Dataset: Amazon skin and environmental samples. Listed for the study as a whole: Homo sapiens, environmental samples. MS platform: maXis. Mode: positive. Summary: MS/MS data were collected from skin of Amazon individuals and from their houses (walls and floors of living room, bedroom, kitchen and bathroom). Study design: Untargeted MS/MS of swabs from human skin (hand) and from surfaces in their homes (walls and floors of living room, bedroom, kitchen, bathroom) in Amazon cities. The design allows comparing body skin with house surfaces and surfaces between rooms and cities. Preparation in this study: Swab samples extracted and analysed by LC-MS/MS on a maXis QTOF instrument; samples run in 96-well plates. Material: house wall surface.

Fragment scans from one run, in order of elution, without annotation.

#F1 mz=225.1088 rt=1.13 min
#mz Abundance
225.108 10000
85.063 9331
209.108 6582
160.028 6499
180.048 6084
126.949 6001
172.061 5918
184.112 5581
114.098 5415
171.116 5332

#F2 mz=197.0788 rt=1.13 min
#mz Abundance
197.076 10000
179.076 3979
90.062 3613
147.043 3508
167.001 3350
171.048 3350
128.948 3247
172.957 3193
175.057 3142
160.025 3037

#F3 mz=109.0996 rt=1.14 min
#mz Abundance
109.100 10000
99.013 6162
87.003 5894
100.104 2947

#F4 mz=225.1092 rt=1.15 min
#mz Abundance
225.110 10000
207.140 6025
81.068 3975
168.077 3503
183.099 3503
200.975 3418
189.099 3247
93.071 3206
114.092 3120
135.116 2905

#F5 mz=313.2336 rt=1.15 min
#mz Abundance
313.235 10000
199.097 4343
209.094 2910
107.045 2705
197.057 2705
295.194 2542
152.066 2500
141.049 2458
279.996 2418
302.244 2418

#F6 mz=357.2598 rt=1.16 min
#mz Abundance
357.262 10000
355.281 5273
114.091 4380
281.068 3345
183.095 2932
181.082 2827
346.963 2483
208.146 2449
197.121 2241
225.972 2207

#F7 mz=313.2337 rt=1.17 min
#mz Abundance
313.234 10000
99.045 1654
197.127 1453
251.164 1250
280.985 1250
222.141 1232
286.093 1232
241.004 1213
200.057 1140
279.118 1140

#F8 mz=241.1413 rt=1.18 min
#mz Abundance
183.173 10000
201.184 9014
225.145 6543
241.139 6543
202.186 4692
89.061 4629
209.059 4568
181.087 4321
132.114 4197
225.079 4197

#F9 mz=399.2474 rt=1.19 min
#mz Abundance
183.099 10000
241.115 8454
287.061 7009
306.987 6908
200.133 6803
229.096 6803
306.166 6703
199.072 6598
209.071 6598
130.086 6393

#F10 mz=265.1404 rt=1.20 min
#mz Abundance
265.142 10000
203.145 1954
191.130 1929
261.975 1879
231.135 1726
139.078 1548
179.104 1548
136.070 1523
207.132 1498
239.005 1498

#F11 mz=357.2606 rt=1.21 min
#mz Abundance
357.261 10000
355.277 8784
183.099 6089
307.186 3174
315.168 3086
241.106 3000
214.082 2610
214.036 2522
137.094 2478
169.080 2478

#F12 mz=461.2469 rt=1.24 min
#mz Abundance
301.141 10000
330.130 5908
250.135 5166
171.959 4966
183.101 4900
253.106 4900
251.130 4631
253.033 4631
347.193 4363
443.251 3892

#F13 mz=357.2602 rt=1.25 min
#mz Abundance
357.262 10000
355.280 8662
138.043 3547
200.049 3271
183.105 3135
275.130 3135
246.120 3088
206.015 2949
185.098 2810
277.096 2766

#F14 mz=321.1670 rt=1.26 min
#mz Abundance
321.164 10000
114.092 3669
99.112 3564
251.161 3564
195.119 3352
263.159 3298
190.095 3245
183.057 3191
296.866 3137
155.017 3086

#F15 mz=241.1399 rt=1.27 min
#mz Abundance
201.185 10000
241.142 6870
183.173 5254
183.069 4065
189.126 3093
172.101 2698
223.052 2446
103.075 2410
149.103 2410
199.060 2302

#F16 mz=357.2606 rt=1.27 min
#mz Abundance
357.260 10000
183.098 3311
355.277 3210
171.066 2944
279.062 2408
179.079 2374
313.209 2107
137.064 2074
339.102 2040
260.029 1973

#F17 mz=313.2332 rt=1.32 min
#mz Abundance
313.232 10000
311.259 1649
311.202 1628
113.136 1567
102.971 1484
225.055 1382
145.099 1299
216.150 1299
147.124 1278
229.042 1257

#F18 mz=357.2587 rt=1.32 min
#mz Abundance
357.261 10000
245.074 3032
199.091 2952
111.111 2756
340.990 2756
355.277 2756
256.031 2678
241.007 2480
255.039 2480
128.964 2362

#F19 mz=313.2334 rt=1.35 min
#mz Abundance
313.234 10000
311.259 1277
104.031 1110
105.035 1064
275.206 1018
191.078 958
236.113 958
273.040 942
233.119 927
169.049 912

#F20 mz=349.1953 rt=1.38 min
#mz Abundance
349.198 10000
185.085 4966
161.119 4827
186.074 4690
203.061 4690
176.064 4551
333.248 4275
331.063 4138
326.169 3999
234.067 3931

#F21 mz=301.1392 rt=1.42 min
#mz Abundance
301.140 10000
137.059 2024
233.086 1683
211.108 1483
143.859 1403
178.098 1362
140.027 1262
213.106 1262
93.079 1182
177.958 1182

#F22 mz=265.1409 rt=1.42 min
#mz Abundance
265.139 10000
140.057 4009
245.077 3491
199.105 3276
81.070 3103
173.067 3103
165.095 3018
139.153 2932
171.070 2932
243.052 2932

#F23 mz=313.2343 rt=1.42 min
#mz Abundance
313.235 10000
211.059 1584
267.075 1543
199.049 1420
296.130 1399
259.971 1378
147.077 1338
222.100 1338
134.154 1235
275.196 1235

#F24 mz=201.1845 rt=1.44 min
#mz Abundance
201.185 10000
123.118 2629
179.103 2371
149.095 2208
87.042 2111
168.035 2046
183.098 2046
141.045 1980
165.097 1980
170.100 1980

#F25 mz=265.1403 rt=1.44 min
#mz Abundance
265.143 10000
97.102 2349
107.082 1768
193.069 1677
105.047 1566
243.033 1454
249.150 1410
262.146 1410
113.062 1387
223.125 1365

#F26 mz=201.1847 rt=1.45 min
#mz Abundance
201.182 10000
95.084 2742
184.105 2249
183.098 1970
161.103 1520
177.038 1456
99.078 1414
190.142 1371
182.127 1306
165.087 1285

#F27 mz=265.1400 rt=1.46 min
#mz Abundance
265.142 10000
130.046 3721
109.106 3628
183.105 3257
197.091 3210
125.061 3069
89.061 2930
223.089 2883
239.033 2883
189.052 2837

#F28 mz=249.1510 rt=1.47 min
#mz Abundance
136.072 10000
142.057 5601
217.068 5107
138.104 4963
153.093 4822
167.065 4609
236.070 4609
205.088 4539
213.115 4539
203.063 4397

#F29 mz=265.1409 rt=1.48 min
#mz Abundance
265.140 10000
107.089 2010
208.063 1799
187.116 1641
214.039 1641
247.048 1641
135.079 1587
173.035 1561
245.971 1534
123.081 1508

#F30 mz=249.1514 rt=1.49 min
#mz Abundance
136.073 10000
225.055 3215
101.057 2783
175.076 2744
231.099 2393
192.992 2354
154.978 2313
233.153 2235
108.085 2196
219.147 2118

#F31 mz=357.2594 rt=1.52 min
#mz Abundance
357.261 10000
355.275 3142
183.098 2537
295.132 2266
235.069 2235
174.148 1964
181.055 1964
301.140 1934
273.132 1903
211.108 1873

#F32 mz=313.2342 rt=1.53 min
#mz Abundance
313.233 10000
91.052 1578
197.227 1324
277.036 1271
277.132 1252
301.195 1234
279.105 1198
181.015 1107
107.052 1053
125.094 1035

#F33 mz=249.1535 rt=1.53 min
#mz Abundance
136.072 10000
216.080 3486
187.065 3320
172.072 3066
201.167 2942
154.012 2732
215.143 2732
127.079 2688
162.097 2688
217.086 2688

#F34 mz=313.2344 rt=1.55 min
#mz Abundance
313.236 10000
293.218 2260
217.198 2039
178.077 1956
278.070 1956
149.061 1929
251.061 1929
301.130 1929
193.087 1818
241.014 1791

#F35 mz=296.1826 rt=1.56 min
#mz Abundance
183.098 10000
79.060 1947
139.151 1682
265.087 1659
268.086 1659
85.032 1635
111.084 1635
168.118 1587
296.182 1587
183.059 1490

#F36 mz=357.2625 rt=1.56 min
#mz Abundance
357.262 10000
114.092 4460
355.281 4314
282.915 3284
105.027 3186
278.179 3186
185.077 2893
149.087 2793
229.187 2744
267.081 2744

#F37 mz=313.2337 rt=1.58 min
#mz Abundance
313.236 10000
199.089 1561
235.081 1379
218.127 1271
267.110 1161
114.090 1089
141.090 1071
211.085 1071
171.118 1053
244.085 1053

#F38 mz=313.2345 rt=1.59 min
#mz Abundance
313.235 10000
114.091 1212
177.094 1181
125.094 1135
302.137 1089
279.231 1013
291.070 1013
243.089 997
303.119 981
199.060 966

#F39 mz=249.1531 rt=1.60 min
#mz Abundance
136.072 10000
132.067 2222
163.113 1904
110.067 1746
111.079 1641
123.084 1614
246.183 1614
85.096 1534
169.088 1534
137.134 1482

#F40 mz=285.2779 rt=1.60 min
#mz Abundance
243.052 10000
195.097 9744
172.145 9112
101.057 8099
174.075 8099
141.092 7849
245.075 7849
156.103 7593
114.089 7211
206.066 6961

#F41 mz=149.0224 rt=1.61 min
#mz Abundance
149.024 10000
116.030 3933
147.077 3301
130.012 2864
112.085 2766
104.008 2039
88.011 1990
131.973 1796
132.000 1602
137.043 534

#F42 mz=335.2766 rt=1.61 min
#mz Abundance
335.275 10000
291.118 5679
195.123 5327
167.067 5205
223.094 5029
296.130 5029
277.179 4971
240.205 4851
160.055 4143
316.083 4082

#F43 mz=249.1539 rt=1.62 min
#mz Abundance
136.072 10000
82.067 2646
230.238 2302
198.105 2166
137.077 2096
202.817 1924
171.131 1890
210.115 1890
247.085 1890
133.094 1821

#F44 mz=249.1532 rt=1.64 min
#mz Abundance
136.072 10000
249.150 3721
212.025 2325
160.050 2094
187.092 2094
135.080 2026
214.042 1960
239.128 1827
157.126 1727
151.111 1661

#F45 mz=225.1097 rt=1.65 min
#mz Abundance
225.107 10000
141.958 3818
207.136 3379
114.090 2871
189.088 2500
149.092 2399
114.115 2365
173.129 2365
125.063 2297
192.981 2230

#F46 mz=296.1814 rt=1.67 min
#mz Abundance
183.098 10000
185.115 1775
120.052 1666
285.186 1666
99.120 1624
274.030 1602
95.081 1515
181.076 1450
272.874 1450
136.073 1407

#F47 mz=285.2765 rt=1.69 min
#mz Abundance
285.280 10000
114.092 5322
85.100 3884
253.056 3201
261.165 2482
183.089 2410
267.153 2338
245.077 2302
261.059 2266
133.099 2123

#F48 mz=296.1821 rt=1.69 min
#mz Abundance
183.100 10000
239.233 2159
257.245 1600
251.161 1580
277.122 1520
241.165 1500
214.088 1479
221.079 1460
257.090 1379
199.150 1360

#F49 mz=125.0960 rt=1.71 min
#mz Abundance
125.095 10000
107.087 3755

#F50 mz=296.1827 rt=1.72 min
#mz Abundance
183.098 10000
239.236 3940
165.090 2488
150.138 1897
257.243 1871
183.170 1823
177.078 1724
261.085 1724
108.093 1626
231.181 1576

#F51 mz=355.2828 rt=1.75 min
#mz Abundance
355.281 10000
193.053 3062
179.068 3025
151.072 2456
195.133 2456
117.086 2384
227.076 2384
183.101 2278
184.103 2278
299.166 2206

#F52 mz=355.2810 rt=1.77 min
#mz Abundance
355.277 10000
183.098 5469
241.162 5171
330.188 3247
137.066 2905
184.094 2649
230.214 2649
339.178 2649
155.067 2478
244.060 2393

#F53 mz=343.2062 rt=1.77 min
#mz Abundance
183.098 10000
301.141 5161
211.073 4309
232.137 4148
250.170 4043
303.151 3882
327.056 3564
257.120 3511
217.074 3352
321.126 3352

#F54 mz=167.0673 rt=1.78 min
#mz Abundance
167.067 10000
149.107 3413
149.061 3318
154.056 3318
84.959 3125
133.055 3125
132.044 3030
105.029 2932
147.062 2886
121.065 2837

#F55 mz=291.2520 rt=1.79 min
#mz Abundance
151.096 10000
237.149 6831
258.176 6196
90.062 5283
89.060 5142
123.075 5142
214.073 5068
135.083 5000
170.059 4929
179.036 4719

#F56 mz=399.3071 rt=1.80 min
#mz Abundance
399.305 10000
199.070 2996
289.145 2915
141.160 2712
217.071 2469
181.050 2429
265.135 2389
322.038 2389
287.083 2307
383.226 2307

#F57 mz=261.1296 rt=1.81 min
#mz Abundance
261.130 10000
146.121 1628
159.074 1552
170.082 1494
183.145 1494
170.060 1475
207.134 1322
153.092 1302
154.063 1283
199.181 1265

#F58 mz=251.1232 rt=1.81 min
#mz Abundance
251.124 10000
233.079 3853
117.070 3394
153.091 3303
186.057 3074
223.144 2891
182.981 2844
183.005 2798
175.107 2708
230.048 2522

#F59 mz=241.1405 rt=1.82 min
#mz Abundance
241.142 10000
201.187 8232
183.100 5137
219.197 4585
127.041 4253
137.080 4143
147.118 3977
170.061 3923
177.094 3867
200.984 3867

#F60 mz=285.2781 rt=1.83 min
#mz Abundance
285.275 10000
249.146 3376
139.109 3289
225.091 3157
266.263 3071
203.120 2896
238.069 2808
207.125 2764
242.897 2720
191.064 2676

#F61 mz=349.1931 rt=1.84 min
#mz Abundance
349.192 10000
185.078 6895
347.175 4417
127.110 3884
153.053 3640
183.097 3640
299.296 3496
89.055 3447
327.157 3252
253.128 3203

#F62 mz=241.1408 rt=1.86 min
#mz Abundance
241.141 10000
201.183 5210
219.193 4177
223.172 3831
125.097 3333
183.174 2834
181.126 2759
183.065 2720
109.035 2644
99.041 2566

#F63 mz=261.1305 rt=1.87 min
#mz Abundance
261.129 10000
209.160 1134
227.166 706
210.168 687
200.074 661
119.078 643
229.066 625
239.042 598
209.088 589
243.043 589

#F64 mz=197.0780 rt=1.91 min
#mz Abundance
197.078 10000
169.043 4058
180.110 3765
173.973 3472
155.077 2803
173.899 2720
154.122 2637
181.050 2637
161.093 2427
134.986 2385

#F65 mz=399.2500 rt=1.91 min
#mz Abundance
183.100 10000
299.157 7715
334.206 6442
181.087 6356
212.093 6103
131.132 6016
167.069 5680
158.112 5510
247.104 5510
177.158 5340

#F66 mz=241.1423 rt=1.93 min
#mz Abundance
201.186 10000
241.141 6846
218.040 5146
183.101 5098
112.087 3835
219.198 3689
171.063 3640
85.066 3591
183.172 3496
103.079 3447

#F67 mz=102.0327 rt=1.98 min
#mz Abundance
88.023 10000
79.017 7920

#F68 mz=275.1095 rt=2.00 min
#mz Abundance
275.108 10000
193.048 1186
255.074 1171
108.033 1115
116.112 1100
99.045 1028
147.113 914
169.086 886
215.128 857
253.040 857

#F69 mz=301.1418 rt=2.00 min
#mz Abundance
137.060 10000
301.138 6577
283.175 3467
232.122 2090
111.046 2042
126.095 2019
150.033 1876
175.008 1781
139.112 1639
135.121 1615

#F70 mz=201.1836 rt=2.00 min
#mz Abundance
201.184 10000
157.016 6094
182.127 4702
147.026 4636
109.062 4570
190.051 4304
103.074 4238
95.088 4172
114.085 3975
143.997 3975

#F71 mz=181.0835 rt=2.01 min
#mz Abundance
181.081 10000
123.043 8521
159.968 7285
121.100 6357
123.080 5249
95.048 5186
139.052 4692
109.104 4629
115.979 4629
168.987 4443

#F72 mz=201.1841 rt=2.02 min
#mz Abundance
201.187 10000
182.119 4285
183.101 4246
123.057 3225
163.149 3103
171.108 3020
154.983 2979
180.083 2898
183.062 2776
151.041 2693

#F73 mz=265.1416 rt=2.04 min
#mz Abundance
265.141 10000
247.134 2355
193.085 2311
124.118 1793
141.054 1620
191.075 1598
258.103 1555
151.148 1533
214.059 1512
255.027 1469

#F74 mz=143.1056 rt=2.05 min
#mz Abundance
125.094 10000
143.105 5142
97.027 3633
84.964 2925
118.963 2688
118.020 2546
97.096 2500
98.101 2311
120.022 2264
125.057 1934

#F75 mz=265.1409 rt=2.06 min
#mz Abundance
265.143 10000
249.144 3372
246.970 3142
247.135 2600
223.070 2142
232.062 2142
138.118 2086
123.083 2000
247.245 2000
175.075 1943

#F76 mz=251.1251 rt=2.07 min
#mz Abundance
251.123 10000
160.052 2471
145.106 2440
202.087 2322
183.030 2291
227.127 2262
217.156 2142
142.031 2113
178.058 2053
192.095 2053

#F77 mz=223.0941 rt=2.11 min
#mz Abundance
223.096 10000
165.059 4902
187.073 4509
123.081 4314
141.958 3804
205.136 3333
145.064 2864
169.997 2864
159.108 2825
123.108 2744

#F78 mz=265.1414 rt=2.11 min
#mz Abundance
265.141 10000
149.090 2554
158.074 1962
237.039 1666
139.113 1603
188.064 1519
207.115 1519
223.100 1519
165.085 1434
213.112 1414

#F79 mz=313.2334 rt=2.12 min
#mz Abundance
313.232 10000
225.091 2228
186.929 1704
294.228 1522
157.101 1477
245.067 1455
173.062 1387
254.078 1387
288.108 1387
152.068 1340

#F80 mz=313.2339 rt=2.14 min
#mz Abundance
313.235 10000
147.118 2036
105.031 1985
224.078 1906
280.096 1906
91.051 1802
99.118 1802
311.146 1697
206.118 1671
214.082 1671

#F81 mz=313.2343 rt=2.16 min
#mz Abundance
313.232 10000
311.151 2207
222.086 1915
263.155 1809
225.101 1755
159.114 1729
207.132 1702
210.070 1702
297.156 1702
187.081 1649

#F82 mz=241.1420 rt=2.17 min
#mz Abundance
183.174 10000
183.062 9327
201.183 8437
137.092 6794
223.135 6194
193.131 6121
203.044 6121
95.048 5524
183.151 5076
169.122 4927

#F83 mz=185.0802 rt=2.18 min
#mz Abundance
185.079 10000
153.053 7559
170.057 6313
157.137 5693
127.077 4019
104.982 3972
110.061 3779
138.095 3733
121.041 3635
166.092 3494

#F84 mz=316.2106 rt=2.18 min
#mz Abundance
316.210 10000
149.058 3362
105.074 2406
216.120 2406
241.137 2406
176.093 2290
184.169 2261
222.079 2174
113.098 2115
264.087 2029

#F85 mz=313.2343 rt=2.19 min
#mz Abundance
313.236 10000
295.125 2842
296.144 2341
311.175 1886
311.145 1796
195.066 1614
135.116 1591
294.088 1569
263.161 1545
277.127 1500

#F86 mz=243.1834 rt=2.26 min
#mz Abundance
243.182 10000
207.138 3303
201.186 2729
102.088 2385
165.121 1766
139.115 1720
197.046 1605
229.133 1582
184.180 1490
198.125 1467

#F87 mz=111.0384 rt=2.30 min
#mz Abundance
97.031 10000
88.023 9248
99.011 9126
96.009 8125
87.003 7998
79.016 7251
109.017 6748
81.935 6123
108.021 5752
111.040 5498

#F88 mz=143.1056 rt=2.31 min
#mz Abundance
143.109 10000
125.095 3196
125.988 2864
85.063 2532
126.098 2324
97.074 2241
97.098 2158
97.965 2158
97.991 2034
125.057 1868

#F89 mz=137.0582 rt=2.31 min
#mz Abundance
137.058 10000
95.084 1718
119.076 1013

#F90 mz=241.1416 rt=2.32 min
#mz Abundance
241.143 10000
201.185 7134
225.147 5444
223.133 4648
221.129 3474
117.093 3333
134.057 3286
134.103 3240
113.062 3145
129.079 3098

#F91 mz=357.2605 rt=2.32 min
#mz Abundance
357.264 10000
355.286 7310
199.136 3376
301.150 3162
223.070 3035
332.997 2864
276.127 2734
273.093 2693
114.094 2563
183.065 2563

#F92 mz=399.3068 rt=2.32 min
#mz Abundance
399.305 10000
199.075 3367
209.114 3232
267.117 2600
284.083 2566
213.071 2300
157.059 2267
171.064 2267
239.131 2267
367.108 2200

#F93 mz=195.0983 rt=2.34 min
#mz Abundance
195.099 10000
173.069 2712
135.051 2418
177.057 2190
163.080 2124
182.111 2091
136.071 2026
123.042 1830
126.949 1797
152.992 1732

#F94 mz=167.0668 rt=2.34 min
#mz Abundance
141.055 10000
84.961 5449
109.032 5000
149.962 4702
144.961 4626
149.025 4553
157.056 4478
150.038 4402
163.024 4329
111.039 4031

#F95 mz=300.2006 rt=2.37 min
#mz Abundance
258.241 10000
283.173 9448
189.052 6929
249.146 6533
277.086 6533
247.238 6221
237.229 5986
93.069 5747
179.049 5747
259.065 5669

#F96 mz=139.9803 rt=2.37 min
#mz Abundance
139.981 10000
97.064 3357
97.995 2871
95.084 2698
123.048 2561
93.064 2214
121.975 2145
116.968 1973
123.081 1869
80.941 1765

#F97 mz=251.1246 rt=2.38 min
#mz Abundance
251.123 10000
161.068 1078
234.156 1005
246.985 916
215.052 886
242.114 886
99.041 827
173.051 827
83.082 812
171.100 783

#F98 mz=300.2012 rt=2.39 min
#mz Abundance
283.173 10000
137.059 3640
211.076 2866
115.043 2578
284.180 2465
149.061 2148
171.105 2006
95.083 1805
155.005 1805
212.912 1805

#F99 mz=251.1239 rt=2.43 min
#mz Abundance
218.133 10000
187.081 9880
109.069 9750
159.076 8988
175.113 8609
193.119 8609
151.036 8101
193.142 7851
217.048 7722
151.084 7597

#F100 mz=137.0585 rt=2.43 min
#mz Abundance
137.059 10000
113.032 1230
122.034 942
117.041 904
123.039 789

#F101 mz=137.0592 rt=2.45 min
#mz Abundance
137.058 10000
122.036 1267
113.064 1149
114.968 753

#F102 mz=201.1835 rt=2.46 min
#mz Abundance
201.183 10000
113.062 4180
190.120 3730
176.978 3333
135.082 3284
138.982 3235
154.990 3235
123.075 3184
186.084 3135
156.141 3083

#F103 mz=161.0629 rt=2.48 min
#mz Abundance
161.063 10000
139.053 5522
99.080 4524
97.064 3665
127.052 3257
151.063 3123
126.044 3032
97.100 2986
115.075 2942
141.961 2896

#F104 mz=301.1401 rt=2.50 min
#mz Abundance
137.059 10000
301.142 3777
283.173 2661
273.108 961
265.177 884
204.102 786
175.018 748
161.093 738
132.039 689
131.072 651

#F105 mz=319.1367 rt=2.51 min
#mz Abundance
319.136 10000
261.132 2153
171.051 1750
227.112 1750
124.118 1192
152.066 1192
275.127 1154
166.988 1115
207.983 1115
173.080 1096

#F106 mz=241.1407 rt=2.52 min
#mz Abundance
241.139 10000
201.184 9042
207.141 6412
223.132 6093
223.037 4872
139.078 4746
107.086 4424
179.065 4105
183.100 4105
181.079 3976

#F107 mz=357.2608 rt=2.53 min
#mz Abundance
357.257 10000
185.120 2563
355.279 2532
180.112 2468
89.057 2115
158.164 2084
213.115 2051
318.140 2051
183.011 2019
155.104 1923

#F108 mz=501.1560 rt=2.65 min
#mz Abundance
501.155 10000
283.155 1219
223.097 1161
253.112 898
185.079 839
312.133 790
396.162 732
225.116 722
241.138 703
268.060 703

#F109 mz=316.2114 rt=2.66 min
#mz Abundance
316.210 10000
102.091 4187
197.078 2059
283.091 1556
263.098 1487
281.101 1373
209.079 1213
198.083 1087
170.056 950
245.055 938

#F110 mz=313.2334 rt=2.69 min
#mz Abundance
313.233 10000
211.074 2007
277.117 2007
311.142 1970
125.061 1898
149.070 1770
237.087 1678
251.106 1588
261.126 1497
283.094 1350

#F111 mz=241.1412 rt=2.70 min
#mz Abundance
241.139 10000
183.171 3672
201.191 3672
228.071 3113
219.193 2903
181.047 2727
205.054 2622
137.094 2483
158.079 2273
225.117 2273

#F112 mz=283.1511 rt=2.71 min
#mz Abundance
283.153 10000
226.121 3347
265.143 3347
123.116 3145
113.134 3105
192.990 2983
93.069 2944
265.232 2703
89.061 2661
167.067 2581

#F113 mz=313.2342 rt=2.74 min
#mz Abundance
313.235 10000
109.102 2251
295.134 2158
223.079 1801
277.122 1576
151.043 1538
311.143 1482
149.061 1388
237.090 1332
277.165 1332

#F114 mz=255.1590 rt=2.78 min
#mz Abundance
255.163 10000
237.148 9854
99.043 7524
102.091 6357
115.041 6167
143.073 5581
133.066 4661
123.119 4272
211.129 4224
237.195 4175

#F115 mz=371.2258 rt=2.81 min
#mz Abundance
371.224 10000
89.060 6128
133.086 5093
177.111 4177
369.221 3477
327.198 3201
167.108 2622
369.183 2500
341.232 2347
355.151 2347

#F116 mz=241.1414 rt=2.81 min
#mz Abundance
241.142 10000
99.046 3176
105.067 2974
123.083 2861
153.092 2274
83.051 1892
85.065 1847
177.129 1644
139.072 1532
135.076 1509

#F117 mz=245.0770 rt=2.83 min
#mz Abundance
245.078 10000
209.161 3135
169.085 2247
229.146 2247
211.127 2020
181.119 1980
227.127 1918
122.075 1691
187.056 1505
191.121 1422

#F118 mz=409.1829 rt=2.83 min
#mz Abundance
409.181 10000
407.185 5093
350.188 1129
225.057 1033
239.091 873
153.058 831
205.105 831
186.128 820
149.089 788
301.163 778
